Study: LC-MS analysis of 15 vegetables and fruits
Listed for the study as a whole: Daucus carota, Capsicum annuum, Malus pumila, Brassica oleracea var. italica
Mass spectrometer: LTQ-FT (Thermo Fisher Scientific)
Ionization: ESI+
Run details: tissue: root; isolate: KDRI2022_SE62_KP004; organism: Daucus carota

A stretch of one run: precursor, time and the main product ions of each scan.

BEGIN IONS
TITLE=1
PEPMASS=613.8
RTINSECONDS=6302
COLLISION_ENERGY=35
596.6 28
580.4 6
577.4 6
550.1 6
543.3 3
483.0 6
379.3 7
370.4 3
361.2 17
359.0 25
358.1 41
357.0 100
356.1 18
355.2 10
286.3 8
285.2 7
283.2 7
282.2 13
269.2 4
267.8 10
267.2 4
250.0 3
END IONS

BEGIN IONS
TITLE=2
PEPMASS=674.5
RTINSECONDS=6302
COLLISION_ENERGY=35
657.6 52
643.1 13
565.4 21
544.7 100
518.4 21
455.7 18
454.7 34
444.4 12
339.3 30
307.6 73
251.4 19
END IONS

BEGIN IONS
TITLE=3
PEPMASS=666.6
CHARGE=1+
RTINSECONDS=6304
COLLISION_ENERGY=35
648.7 7
631.3 3
630.4 4
590.7 7
569.3 9
559.7 9
456.6 7
438.3 9
357.0 5
355.3 5
324.4 100
311.2 37
END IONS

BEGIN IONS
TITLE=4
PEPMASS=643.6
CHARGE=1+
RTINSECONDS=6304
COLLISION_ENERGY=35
626.6 8
625.3 14
616.2 4
567.3 4
531.1 3
507.6 4
481.5 6
420.9 9
409.6 8
337.3 6
336.2 20
335.4 100
333.7 8
267.0 4
END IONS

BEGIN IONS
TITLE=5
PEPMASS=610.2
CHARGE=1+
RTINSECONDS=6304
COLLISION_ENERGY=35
610.5 4
594.2 2
592.6 4
591.9 3
576.8 3
569.7 4
568.8 3
566.0 2
466.3 3
415.2 5
370.8 2
355.1 100
283.3 3
281.2 12
267.0 17
255.2 2
220.9 8
END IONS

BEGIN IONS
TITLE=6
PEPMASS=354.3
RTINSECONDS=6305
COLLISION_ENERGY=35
331.1 50
313.2 100
295.2 6
END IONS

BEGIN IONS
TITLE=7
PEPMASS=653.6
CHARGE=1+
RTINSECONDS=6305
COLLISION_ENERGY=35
650.0 23
637.7 33
636.6 100
635.4 80
631.6 38
626.5 29
612.8 15
609.8 10
594.4 14
580.0 32
537.4 21
483.4 100
468.4 16
449.0 16
425.2 10
402.5 22
401.5 13
398.2 11
384.5 16
383.1 16
370.3 12
359.3 12
347.4 12
324.8 51
311.6 12
275.2 16
273.2 17
219.9 13
END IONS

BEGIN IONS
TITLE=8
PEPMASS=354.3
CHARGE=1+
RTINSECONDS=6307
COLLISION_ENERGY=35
336.1 2
331.0 40
313.1 100
295.1 7
END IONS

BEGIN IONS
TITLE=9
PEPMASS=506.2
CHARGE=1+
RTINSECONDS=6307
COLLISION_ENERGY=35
497.8 39
496.5 24
492.1 11
489.3 33
488.2 100
483.6 27
479.2 21
465.0 24
461.8 21
461.0 17
460.2 48
458.0 15
447.3 11
445.9 19
442.1 15
435.5 25
417.3 25
399.8 15
398.3 10
384.0 16
381.1 10
340.0 14
309.6 15
307.3 28
280.2 11
267.2 23
225.1 13
197.2 18
END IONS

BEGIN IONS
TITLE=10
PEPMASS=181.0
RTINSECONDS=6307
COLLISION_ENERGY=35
163.0 4
152.9 3
139.9 100
END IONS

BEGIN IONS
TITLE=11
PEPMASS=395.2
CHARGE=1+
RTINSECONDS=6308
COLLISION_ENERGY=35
395.6 4
386.2 6
383.3 4
382.6 6
381.0 3
378.0 4
377.4 7
376.7 12
374.9 5
372.6 3
371.0 4
367.2 7
354.6 5
354.0 100
349.2 6
337.3 2
334.9 6
323.0 3
313.2 5
305.2 3
299.4 3
296.4 2
268.4 3
227.3 2
198.0 3
196.1 2
185.1 2
175.0 2
END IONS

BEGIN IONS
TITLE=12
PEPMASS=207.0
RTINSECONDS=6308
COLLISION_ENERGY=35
183.8 5
165.8 100
END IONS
